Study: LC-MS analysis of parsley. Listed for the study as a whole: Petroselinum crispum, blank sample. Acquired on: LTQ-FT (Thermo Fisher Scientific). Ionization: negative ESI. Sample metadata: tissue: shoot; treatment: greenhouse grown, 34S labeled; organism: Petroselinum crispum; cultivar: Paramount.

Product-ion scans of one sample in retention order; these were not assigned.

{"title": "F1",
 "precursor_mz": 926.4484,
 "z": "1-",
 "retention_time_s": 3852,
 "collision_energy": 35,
 "ions": [[309.231, 7], [310.273, 11], [325.257, 5], [327.187, 49], [545.293, 20], [563.307, 12], [589.317, 7], [676.300, 8], [694.400, 7], [795.541, 13], [820.621, 17], [821.375, 64], [838.648, 26], [839.387, 100], [865.518, 9], [882.424, 25], [907.542, 21], [908.353, 86]]}

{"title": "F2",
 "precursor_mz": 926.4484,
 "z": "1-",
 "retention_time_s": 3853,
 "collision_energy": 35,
 "ions": [[310.358, 7], [327.243, 31], [328.204, 17], [545.261, 12], [546.239, 16], [563.267, 7], [564.299, 6], [589.337, 6], [695.387, 5], [796.461, 9], [821.337, 8], [822.393, 57], [839.398, 18], [840.386, 100], [866.471, 6], [883.413, 26], [908.533, 9], [909.373, 79]]}

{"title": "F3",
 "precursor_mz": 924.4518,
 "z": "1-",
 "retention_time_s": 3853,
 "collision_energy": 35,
 "ions": [[307.293, 6], [308.299, 9], [324.709, 4], [325.375, 38], [351.282, 4], [543.313, 15], [544.307, 6], [561.350, 12], [587.379, 9], [674.285, 6], [692.338, 10], [776.412, 3], [793.330, 10], [819.371, 64], [837.330, 100], [863.505, 10], [880.478, 21], [906.376, 75]]}

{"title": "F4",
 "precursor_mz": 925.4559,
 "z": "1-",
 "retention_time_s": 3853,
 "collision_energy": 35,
 "ions": [[307.173, 5], [308.249, 11], [309.245, 5], [325.203, 29], [326.319, 14], [543.283, 11], [544.300, 14], [562.267, 7], [693.540, 5], [794.469, 8], [819.356, 15], [820.325, 56], [837.320, 27], [838.381, 100], [864.427, 9], [881.393, 29], [906.747, 30], [907.531, 82]]}

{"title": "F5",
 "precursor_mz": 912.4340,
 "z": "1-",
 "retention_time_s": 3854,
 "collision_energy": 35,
 "ions": [[460.251, 13], [478.298, 5], [565.249, 2], [710.344, 6], [797.359, 100], [825.392, 10], [868.413, 13], [894.331, 3]]}

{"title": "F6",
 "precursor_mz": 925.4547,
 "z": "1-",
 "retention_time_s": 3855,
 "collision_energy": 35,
 "ions": [[308.273, 10], [325.168, 32], [326.262, 20], [543.331, 16], [544.340, 14], [562.184, 6], [588.278, 5], [692.338, 4], [794.311, 11], [819.426, 15], [820.407, 72], [837.381, 23], [838.411, 100], [864.178, 10], [880.735, 10], [881.393, 20], [906.500, 19], [907.419, 85]]}

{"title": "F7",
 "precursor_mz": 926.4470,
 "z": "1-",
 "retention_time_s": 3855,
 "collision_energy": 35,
 "ions": [[310.255, 11], [327.176, 29], [328.199, 23], [329.307, 9], [546.392, 14], [547.276, 9], [564.301, 6], [678.408, 6], [797.394, 12], [822.564, 15], [823.435, 69], [839.620, 8], [840.611, 37], [841.410, 100], [867.490, 13], [883.947, 11], [884.612, 21], [910.380, 98]]}

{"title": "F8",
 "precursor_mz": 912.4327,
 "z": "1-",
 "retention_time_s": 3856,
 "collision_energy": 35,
 "ions": [[460.297, 12], [478.361, 5], [710.198, 5], [797.303, 100], [825.418, 12], [868.465, 11], [894.205, 3]]}

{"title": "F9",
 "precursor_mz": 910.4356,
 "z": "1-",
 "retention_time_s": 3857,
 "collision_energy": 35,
 "ions": [[458.270, 13], [476.313, 7], [563.374, 3], [708.179, 3], [795.400, 100], [823.444, 8], [866.345, 13], [892.278, 3]]}

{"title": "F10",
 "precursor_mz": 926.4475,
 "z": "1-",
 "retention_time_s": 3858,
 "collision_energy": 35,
 "ions": [[310.199, 10], [327.193, 26], [328.138, 19], [329.263, 6], [545.205, 7], [546.298, 7], [547.293, 8], [796.336, 5], [797.460, 10], [821.394, 5], [822.400, 17], [823.351, 71], [839.373, 7], [840.457, 29], [841.358, 100], [867.464, 9], [884.366, 25], [910.260, 94]]}

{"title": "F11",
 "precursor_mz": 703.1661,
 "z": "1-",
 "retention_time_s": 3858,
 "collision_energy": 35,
 "ions": [[451.213, 3], [452.231, 6], [616.310, 2], [618.185, 7], [658.992, 33], [660.149, 100]]}

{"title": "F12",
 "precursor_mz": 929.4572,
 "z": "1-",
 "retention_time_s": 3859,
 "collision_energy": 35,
 "ions": [[310.227, 7], [327.248, 35], [328.280, 30], [329.292, 6], [330.224, 6], [354.215, 6], [546.303, 5], [547.265, 9], [548.241, 6], [798.307, 11], [823.371, 17], [824.453, 55], [841.574, 29], [842.392, 85], [868.452, 6], [885.375, 35], [911.312, 100], [912.334, 6]]}
